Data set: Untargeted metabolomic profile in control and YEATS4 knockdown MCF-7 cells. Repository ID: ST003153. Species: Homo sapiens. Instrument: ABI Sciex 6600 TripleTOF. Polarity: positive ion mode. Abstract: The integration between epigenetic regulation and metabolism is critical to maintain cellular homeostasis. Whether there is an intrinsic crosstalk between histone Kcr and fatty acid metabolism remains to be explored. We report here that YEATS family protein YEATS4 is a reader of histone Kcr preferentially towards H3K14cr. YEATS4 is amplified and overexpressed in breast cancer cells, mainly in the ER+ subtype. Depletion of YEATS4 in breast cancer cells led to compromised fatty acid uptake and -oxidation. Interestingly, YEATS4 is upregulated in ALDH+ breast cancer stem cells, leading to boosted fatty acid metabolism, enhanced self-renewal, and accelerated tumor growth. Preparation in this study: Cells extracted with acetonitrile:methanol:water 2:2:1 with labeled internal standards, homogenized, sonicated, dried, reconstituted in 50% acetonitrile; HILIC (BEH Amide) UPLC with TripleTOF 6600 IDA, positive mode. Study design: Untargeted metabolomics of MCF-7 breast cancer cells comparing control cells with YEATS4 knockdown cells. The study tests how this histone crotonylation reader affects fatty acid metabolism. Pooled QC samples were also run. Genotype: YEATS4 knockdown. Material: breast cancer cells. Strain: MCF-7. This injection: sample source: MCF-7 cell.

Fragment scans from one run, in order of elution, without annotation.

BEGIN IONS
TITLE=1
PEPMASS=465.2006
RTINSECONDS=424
446.245 25
262.111 50
245.084 75
244.108 12
235.083 12
229.140 12
228.058 37
204.091 37
203.071 25
186.077 12
185.060 12
168.062 12
156.075 12
148.064 37
140.929 12
138.056 12
136.045 12
126.056 100
123.059 12
118.087 50
86.099 25
84.052 25
END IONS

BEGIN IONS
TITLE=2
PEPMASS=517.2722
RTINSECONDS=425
517.274 34
370.139 6
348.093 11
314.186 100
296.162 6
217.127 14
216.099 6
215.151 6
204.093 8
189.017 3
186.086 8
182.097 6
170.054 3
155.123 3
148.006 3
144.066 6
138.109 3
136.062 14
129.107 6
110.076 6
82.068 6
70.069 6
END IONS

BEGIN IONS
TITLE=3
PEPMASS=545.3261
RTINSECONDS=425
545.324 100
528.311 7
527.339 7
527.114 7
517.280 7
486.291 7
314.181 11
276.144 7
231.159 4
211.152 7
199.115 4
198.123 4
186.065 4
180.083 4
169.133 4
167.042 4
157.113 4
154.161 4
143.852 4
136.075 4
125.000 4
70.070 7
END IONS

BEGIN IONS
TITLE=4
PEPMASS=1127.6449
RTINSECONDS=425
1127.652 100
803.437 5
707.709 5
588.587 2
554.334 2
549.200 2
545.331 9
545.180 2
544.786 2
537.333 2
536.766 2
528.266 2
527.323 2
468.482 2
415.477 2
284.748 2
254.221 2
223.024 2
200.201 2
178.061 2
145.051 2
73.906 2
END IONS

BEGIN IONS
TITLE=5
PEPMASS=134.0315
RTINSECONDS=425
88.041 17
78.007 7
74.028 100
71.017 3
70.028 45
65.923 3
64.935 7
59.991 3
58.994 3
57.900 3
56.984 3
54.966 3
53.941 3
51.909 3
50.046 3
48.987 3
47.031 3
46.031 22
45.050 3
44.927 3
44.051 3
43.020 65
END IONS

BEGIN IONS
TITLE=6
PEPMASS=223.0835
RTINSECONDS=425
134.030 22
88.025 100
56.050 5
END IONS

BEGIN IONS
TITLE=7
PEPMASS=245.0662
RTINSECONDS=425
184.077 9
182.025 4
170.036 4
156.018 7
142.039 20
134.027 14
125.000 4
116.018 4
114.034 7
112.059 9
102.057 4
88.024 100
86.096 7
85.087 7
84.083 4
80.055 4
70.068 12
58.998 2
56.997 2
56.049 11
47.002 2
45.035 2
END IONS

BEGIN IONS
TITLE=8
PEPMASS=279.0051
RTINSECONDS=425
201.051 13
191.966 2
177.955 3
149.027 100
145.958 4
130.053 3
121.030 3
84.085 7
57.072 26
END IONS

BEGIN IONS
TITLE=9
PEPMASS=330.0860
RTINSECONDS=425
330.083 86
313.053 84
312.072 41
285.066 100
278.085 16
273.060 24
267.056 16
256.150 16
256.035 24
255.060 24
251.070 16
237.033 16
217.064 16
201.041 72
191.050 16
184.016 24
176.025 16
152.039 33
149.029 51
98.986 16
70.068 16
57.072 24
END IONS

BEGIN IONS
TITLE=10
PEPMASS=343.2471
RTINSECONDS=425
255.152 3
175.128 4
98.033 6
97.031 15
72.082 100
70.068 4
END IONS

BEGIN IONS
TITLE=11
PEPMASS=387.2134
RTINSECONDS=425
387.214 94
370.183 33
343.225 22
328.161 22
290.157 22
272.181 100
255.152 33
254.170 70
253.190 33
237.141 22
231.103 44
213.161 22
195.112 22
175.122 44
157.110 22
140.094 22
112.093 22
98.034 22
97.036 22
72.084 60
70.070 60
66.059 11
END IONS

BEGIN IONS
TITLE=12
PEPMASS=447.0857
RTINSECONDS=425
324.075 8
290.154 5
112.053 100
97.032 4
71.088 3
57.069 3
END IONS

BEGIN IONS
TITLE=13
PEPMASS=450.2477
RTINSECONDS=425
450.242 100
432.238 7
406.225 7
349.119 7
331.115 83
324.057 7
288.070 7
244.152 7
241.145 7
227.117 10
207.110 7
202.127 3
177.043 7
174.062 3
168.037 3
147.093 3
143.042 3
136.072 7
129.107 7
115.057 7
112.057 7
105.072 7
END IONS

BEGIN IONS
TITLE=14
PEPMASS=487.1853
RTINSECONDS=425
470.251 39
452.245 18
416.245 98
398.235 23
390.207 14
383.223 14
381.206 14
367.136 14
355.174 23
337.160 18
326.193 83
323.187 14
294.168 18
244.179 14
243.156 18
237.146 29
229.140 14
226.127 90
209.101 14
129.107 100
123.056 14
70.069 18
END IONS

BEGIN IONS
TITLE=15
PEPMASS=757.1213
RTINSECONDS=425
757.112 100
622.048 12
604.051 28
524.069 4
508.033 9
506.081 4
487.280 44
470.248 4
428.049 7
416.240 7
410.058 7
348.083 39
326.208 4
250.106 11
243.159 4
232.091 9
226.078 2
221.872 2
184.079 4
177.844 2
136.070 7
70.068 7
END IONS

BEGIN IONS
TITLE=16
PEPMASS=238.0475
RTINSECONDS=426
136.933 40
132.015 60
126.061 100
125.072 40
121.002 60
108.047 20
102.986 80
101.028 20
99.995 20
99.002 20
86.993 40
86.015 20
76.021 20
75.102 20
74.993 40
74.017 40
73.029 60
71.012 20
70.025 20
58.996 40
57.988 20
44.051 20
END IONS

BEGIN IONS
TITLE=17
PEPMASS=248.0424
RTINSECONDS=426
150.060 12
137.070 18
136.068 37
122.063 12
108.055 18
98.987 12
97.029 52
87.049 6
85.033 6
84.048 12
80.032 6
74.999 6
73.033 6
72.080 100
70.068 6
69.039 12
67.055 6
61.032 6
57.033 6
56.052 12
44.061 6
43.019 12
END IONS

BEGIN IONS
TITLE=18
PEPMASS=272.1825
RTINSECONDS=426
255.154 8
182.980 8
178.996 8
175.122 17
169.069 8
168.017 8
158.097 13
151.060 8
116.083 8
115.090 13
112.087 8
110.077 8
98.062 13
97.079 4
84.080 13
83.068 4
81.064 4
75.027 8
70.066 100
60.055 8
57.074 4
46.920 4
END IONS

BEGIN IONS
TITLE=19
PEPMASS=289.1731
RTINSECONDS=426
272.150 44
197.044 29
186.023 88
183.128 29
175.127 100
170.096 59
168.080 44
158.036 29
153.068 44
150.065 44
140.019 44
124.093 59
116.074 29
114.111 29
112.025 44
107.065 29
97.081 29
85.045 87
84.050 29
70.065 73
60.055 59
57.048 29
END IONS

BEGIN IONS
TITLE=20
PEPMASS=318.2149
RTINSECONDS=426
318.216 100
214.081 40
189.166 40
171.085 40
168.068 40
153.070 40
148.088 60
147.086 40
130.093 60
120.092 40
102.063 40
97.031 20
86.100 20
84.049 80
81.035 20
71.052 20
70.064 40
60.087 20
56.051 20
55.011 20
50.962 20
50.051 20
END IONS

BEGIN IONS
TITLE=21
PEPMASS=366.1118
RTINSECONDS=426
291.076 12
265.043 12
261.133 12
237.063 12
219.050 37
218.012 12
202.027 18
174.030 56
171.051 12
154.077 12
138.054 12
137.055 12
134.030 100
130.053 12
117.004 12
116.019 39
97.032 12
88.023 12
84.044 18
76.041 18
74.008 12
57.034 12
END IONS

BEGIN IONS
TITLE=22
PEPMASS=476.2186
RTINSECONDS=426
440.198 35
375.172 35
372.154 35
343.176 35
329.167 35
326.145 35
314.185 52
244.106 87
233.124 35
226.091 35
216.109 100
211.118 35
199.083 35
175.118 35
134.040 17
133.099 17
129.106 17
120.145 17
102.057 35
86.095 17
72.085 35
70.066 17
END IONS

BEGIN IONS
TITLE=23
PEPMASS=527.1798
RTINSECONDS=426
527.175 100
509.174 2
467.168 3
365.135 2
347.103 4
230.115 1
226.101 1
225.065 1
223.081 2
213.105 1
212.119 1
191.155 2
166.073 1
163.070 2
159.069 1
145.054 2
136.134 1
129.110 2
127.046 2
124.979 1
117.131 1
85.035 1
END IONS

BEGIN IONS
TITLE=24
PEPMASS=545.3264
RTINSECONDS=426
545.327 100
528.301 5
527.307 8
527.175 22
244.084 3
232.121 3
219.161 3
201.131 3
183.092 3
181.054 3
180.091 25
157.116 3
143.034 3
138.061 3
129.107 5
117.144 3
116.042 3
112.051 3
86.093 3
71.941 3
70.068 3
61.890 3
END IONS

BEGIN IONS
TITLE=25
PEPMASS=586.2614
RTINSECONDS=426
180.094 100
END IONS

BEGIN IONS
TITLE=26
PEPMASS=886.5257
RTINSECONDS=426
886.538 100
695.180 8
357.195 4
354.107 4
351.067 4
342.182 4
314.223 8
299.981 4
275.042 4
264.156 4
256.148 4
245.249 4
244.255 4
239.821 4
236.747 4
233.131 4
230.113 4
211.054 4
210.842 4
200.119 4
195.094 4
180.092 72
END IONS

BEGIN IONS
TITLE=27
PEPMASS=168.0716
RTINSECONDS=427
152.091 11
150.065 11
122.063 11
120.093 10
119.022 10
117.065 10
115.965 10
114.145 10
113.073 10
112.010 10
111.024 10
109.072 11
108.065 11
105.941 10
95.064 100
86.007 11
84.912 11
75.030 10
72.951 10
70.898 11
59.958 11
45.035 34
END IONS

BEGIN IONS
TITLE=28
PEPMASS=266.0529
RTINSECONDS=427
136.067 100
126.055 75
123.079 100
122.076 50
121.008 25
117.066 25
115.841 25
115.075 25
112.092 25
108.041 25
100.081 50
98.063 50
95.971 25
86.100 25
85.090 25
84.083 75
81.986 25
81.033 25
80.051 25
70.066 75
60.049 25
59.051 50
END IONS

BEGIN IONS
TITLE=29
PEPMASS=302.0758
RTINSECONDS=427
248.043 5
206.029 58
168.068 33
150.980 3
150.060 17
144.074 4
140.999 7
138.057 19
127.043 3
126.058 100
124.041 7
122.065 3
109.031 13
108.046 46
98.988 3
98.065 16
96.046 4
84.048 27
81.033 7
80.051 4
60.049 3
END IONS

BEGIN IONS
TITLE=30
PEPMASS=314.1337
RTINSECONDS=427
274.134 15
248.046 15
206.031 23
182.088 100
168.075 23
150.058 23
126.061 57
112.115 8
109.041 8
108.047 15
98.988 8
98.036 8
97.054 38
96.048 8
88.006 8
86.037 15
85.086 8
84.047 23
82.042 8
72.082 8
70.066 15
60.049 8
END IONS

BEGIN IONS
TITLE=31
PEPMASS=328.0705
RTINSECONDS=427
310.069 50
254.154 50
236.136 50
231.107 100
189.025 50
184.138 50
182.082 50
180.074 50
156.081 25
152.042 25
149.088 25
148.023 25
132.078 25
126.059 25
120.075 25
110.076 75
98.990 50
85.031 25
74.061 25
70.066 75
67.936 25
57.070 50
END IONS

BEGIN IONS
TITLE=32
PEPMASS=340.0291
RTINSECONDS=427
280.015 17
247.101 17
244.765 17
217.058 17
182.072 100
181.073 17
178.951 81
156.084 17
155.087 33
153.072 8
148.064 8
137.068 8
136.937 8
136.067 25
135.055 8
131.051 8
130.053 17
129.074 8
127.977 8
123.059 89
97.031 17
70.064 8
END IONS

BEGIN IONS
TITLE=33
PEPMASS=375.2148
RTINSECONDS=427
246.130 50
201.095 100
183.119 50
182.076 50
175.124 100
173.102 50
168.797 25
163.079 75
158.067 25
156.081 25
155.081 25
147.091 25
140.084 25
136.065 25
133.075 25
132.064 25
131.058 25
113.041 50
110.034 50
102.063 50
70.069 75
46.071 25
END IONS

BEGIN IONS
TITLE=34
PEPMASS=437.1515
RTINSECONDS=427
423.245 67
410.018 67
233.073 67
226.124 67
212.758 67
179.059 100
164.015 33
162.023 67
144.014 67
136.063 67
130.056 67
129.109 33
123.060 33
115.089 33
114.872 33
110.077 33
101.076 67
97.029 33
95.043 33
78.065 33
70.070 67
61.011 33
END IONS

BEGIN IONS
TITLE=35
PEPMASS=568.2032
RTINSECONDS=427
550.149 63
533.106 6
532.143 6
475.112 32
421.096 100
346.061 23
318.076 6
306.092 19
288.073 8
271.036 14
245.075 14
243.051 28
235.029 8
231.054 22
213.132 4
211.075 8
179.060 4
177.037 89
136.050 8
131.056 4
101.074 4
76.040 4
END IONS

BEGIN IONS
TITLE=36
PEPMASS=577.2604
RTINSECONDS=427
577.254 100
568.204 43
550.169 14
475.121 7
421.099 28
405.175 7
346.072 7
332.164 10
306.100 7
271.046 7
253.006 3
243.014 3
242.095 3
235.036 3
231.052 7
230.066 3
221.146 3
211.083 3
177.033 14
170.069 3
86.099 7
72.084 14
END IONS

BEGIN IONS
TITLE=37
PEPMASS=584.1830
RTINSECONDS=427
584.183 100
577.254 31
405.025 31
381.017 6
363.065 6
347.008 6
331.898 6
314.701 6
307.045 19
292.995 25
283.203 6
283.031 6
280.107 6
274.982 6
237.024 6
227.076 6
209.089 6
192.927 6
177.033 6
144.928 6
97.031 62
70.069 12
END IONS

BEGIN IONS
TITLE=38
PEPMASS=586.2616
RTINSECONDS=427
180.092 100
END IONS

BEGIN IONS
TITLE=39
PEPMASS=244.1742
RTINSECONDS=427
212.908 25
186.186 25
175.128 25
163.023 21
162.894 21
161.110 21
130.090 25
129.043 25
127.090 25
117.136 25
112.048 25
111.004 25
110.074 25
101.012 50
99.054 25
96.013 25
86.101 25
84.085 100
83.002 25
81.032 25
70.068 100
60.044 50
END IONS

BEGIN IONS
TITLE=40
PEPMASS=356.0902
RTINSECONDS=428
293.048 14
281.051 24
257.089 8
236.030 8
235.045 13
227.041 74
218.022 15
211.075 6
209.030 19
199.079 6
190.020 18
181.035 73
173.097 12
156.068 6
130.054 71
124.007 69
105.996 6
102.061 6
99.056 6
84.047 74
76.040 100
56.049 8
END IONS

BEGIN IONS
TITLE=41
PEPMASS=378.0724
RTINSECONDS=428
315.023 19
278.088 19
249.023 90
235.045 28
231.016 19
227.038 19
221.054 28
184.077 19
181.033 19
179.117 38
156.082 19
152.048 19
145.994 100
132.044 9
130.057 28
124.010 47
116.059 9
110.064 9
98.022 19
84.045 19
76.044 9
68.030 9
END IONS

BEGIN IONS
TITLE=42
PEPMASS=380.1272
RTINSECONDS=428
362.059 67
265.998 67
249.030 67
179.106 67
168.070 100
158.073 33
157.095 33
156.063 33
150.063 100
148.047 100
144.010 67
138.052 67
136.072 67
130.051 67
129.069 67
126.061 100
123.067 33
122.051 33
113.015 33
110.057 33
109.028 67
84.045 67
END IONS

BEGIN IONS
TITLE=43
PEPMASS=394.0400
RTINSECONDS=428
261.027 100
243.996 67
199.085 67
185.192 33
183.081 33
182.902 33
181.862 33
180.179 33
174.065 33
171.960 33
162.002 33
151.909 33
149.017 33
130.057 100
126.058 33
111.057 33
100.020 67
98.065 33
74.006 33
72.054 33
46.065 33
43.051 33
END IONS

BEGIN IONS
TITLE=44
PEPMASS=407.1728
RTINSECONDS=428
347.027 22
310.185 62
292.176 22
213.128 56
196.065 22
163.201 11
152.126 11
150.060 22
149.946 11
147.079 11
145.071 11
144.073 11
142.958 11
141.001 11
140.028 11
138.069 11
136.063 34
132.046 100
130.053 11
126.055 22
123.054 34
98.064 22
END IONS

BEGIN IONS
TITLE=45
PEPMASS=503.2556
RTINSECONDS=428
503.255 56
351.884 14
300.166 100
213.089 7
212.212 7
204.897 7
204.105 7
203.109 29
197.044 7
196.075 7
195.117 7
194.872 7
168.055 7
157.046 7
136.067 7
132.851 7
132.056 7
129.099 7
126.059 7
124.031 7
97.035 7
70.069 7
END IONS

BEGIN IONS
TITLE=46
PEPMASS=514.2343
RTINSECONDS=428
514.229 100
417.192 40
399.161 60
367.171 40
360.152 80
345.076 40
300.162 40
270.117 40
247.102 60
213.091 40
202.055 20
184.966 20
179.156 20
159.802 20
155.052 20
152.803 20
152.082 20
148.039 20
141.099 20
129.058 40
99.119 40
72.081 40
END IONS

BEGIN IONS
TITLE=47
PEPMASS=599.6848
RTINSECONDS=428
599.683 60
547.289 40
474.763 40
403.011 40
380.718 40
314.181 40
251.114 40
232.012 20
227.163 20
226.169 60
223.117 100
215.141 20
213.122 20
212.031 20
211.150 60
205.117 40
201.127 20
190.144 20
183.155 60
171.986 20
167.036 40
70.066 40
END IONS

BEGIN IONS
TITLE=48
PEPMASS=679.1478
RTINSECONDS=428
599.683 50
540.066 100
539.077 50
522.066 50
521.084 50
500.082 50
428.061 50
415.045 75
378.071 75
343.119 50
324.052 100
247.108 75
219.892 25
219.084 25
204.051 25
199.008 25
183.149 25
158.096 25
151.968 25
123.059 75
59.932 25
48.011 25
END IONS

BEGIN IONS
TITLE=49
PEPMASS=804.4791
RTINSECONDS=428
804.473 100
787.444 11
771.784 7
513.952 7
453.995 4
448.990 4
437.404 4
428.372 4
406.942 4
378.085 7
370.156 4
302.130 7
290.154 4
288.228 4
274.299 4
251.286 4
245.146 4
228.113 4
223.760 4
219.107 4
201.119 4
174.841 4
END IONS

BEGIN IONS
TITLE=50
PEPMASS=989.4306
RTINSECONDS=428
975.259 31
838.284 31
804.497 100
761.394 31
665.135 31
565.056 31
523.246 16
517.271 16
449.017 16
442.273 31
353.930 16
345.168 16
344.210 31
343.210 47
325.805 16
309.154 16
243.018 16
240.159 16
235.879 16
228.850 16
216.144 16
201.211 16
END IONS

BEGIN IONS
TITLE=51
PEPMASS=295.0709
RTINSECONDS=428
285.847 50
259.057 50
241.044 75
214.023 100
192.042 50
174.030 50
157.050 25
156.028 25
149.025 25
144.014 25
140.028 25
132.903 25
130.056 25
116.074 25
114.004 75
101.071 25
98.065 25
86.995 25
85.014 25
83.090 25
72.083 50
70.069 25
END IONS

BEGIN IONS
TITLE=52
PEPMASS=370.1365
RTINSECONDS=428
287.162 20
272.079 20
250.095 30
245.113 20
241.090 30
220.087 20
175.128 20
158.052 100
156.065 10
152.036 10
150.056 20
140.088 10
136.063 40
120.971 67
119.010 61
112.089 10
97.031 20
84.047 10
82.915 10
74.065 10
70.068 20
42.967 10
END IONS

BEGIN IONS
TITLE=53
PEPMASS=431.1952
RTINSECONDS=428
413.169 31
371.057 21
316.127 21
311.159 21
284.148 31
277.109 21
272.146 21
259.114 42
241.094 31
215.114 21
194.112 31
187.075 21
173.099 21
155.080 53
148.066 42
141.106 10
136.065 10
133.096 10
132.109 10
118.072 21
84.081 21
70.068 100
END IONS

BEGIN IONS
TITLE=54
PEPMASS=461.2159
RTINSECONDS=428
443.199 60
360.158 60
304.178 100
290.156 60
244.111 40
218.157 60
203.977 20
199.115 60
185.098 40
184.094 20
175.120 40
171.115 20
158.942 20
158.094 20
152.062 20
148.059 20
147.081 20
133.095 40
129.070 40
123.976 20
110.074 40
70.069 40
END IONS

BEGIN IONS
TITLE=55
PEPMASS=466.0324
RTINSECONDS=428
461.276 13
338.239 13
296.971 26
244.104 13
216.998 20
216.047 7
213.113 13
207.894 13
205.099 7
200.945 52
198.982 7
191.067 7
179.109 7
175.126 13
174.047 100
165.867 7
159.190 7
159.082 7
127.043 7
126.056 7
97.031 13
70.065 7
END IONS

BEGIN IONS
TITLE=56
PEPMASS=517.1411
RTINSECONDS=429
499.193 7
348.077 100
314.183 28
214.116 3
207.244 3
204.934 3
182.103 3
181.033 3
179.006 3
170.863 7
170.061 35
166.798 3
166.050 3
159.074 3
139.853 3
138.029 3
136.065 94
133.939 3
130.104 3
129.102 3
107.992 3
72.083 10
END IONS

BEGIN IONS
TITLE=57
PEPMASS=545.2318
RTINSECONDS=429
527.310 23
475.510 23
348.093 23
314.181 35
298.207 12
290.075 12
262.869 12
252.745 12
247.964 12
228.098 12
223.079 12
219.109 12
218.155 12
211.116 12
204.087 12
203.257 12
180.091 100
177.095 12
170.069 12
166.900 12
154.157 12
70.068 23
END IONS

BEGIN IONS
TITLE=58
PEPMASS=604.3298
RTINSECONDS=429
604.338 100
587.306 2
560.315 2
545.347 2
399.222 2
308.255 2
284.068 2
255.161 2
236.166 1
236.013 1
232.282 1
218.016 1
205.088 1
204.089 1
195.911 1
186.186 1
186.067 1
180.094 3
164.878 1
160.921 2
150.118 1
140.054 1
END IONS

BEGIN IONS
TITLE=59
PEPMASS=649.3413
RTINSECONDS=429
649.351 89
604.334 100
348.080 28
339.103 9
329.215 9
325.054 9
324.059 18
321.109 9
313.675 9
312.765 9
265.780 9
264.058 9
255.154 9
253.993 9
230.939 9
229.148 9
221.188 9
220.972 9
213.027 9
171.032 9
158.066 9
136.065 18
END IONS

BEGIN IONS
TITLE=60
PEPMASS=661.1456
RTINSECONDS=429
661.140 18
649.347 18
539.067 18
428.067 18
415.051 28
348.080 100
343.134 28
324.057 18
247.108 28
228.107 9
226.165 9
225.763 9
203.983 9
203.087 9
197.822 9
191.081 9
183.915 9
175.128 9
142.834 9
136.072 28
123.057 78
72.083 18
END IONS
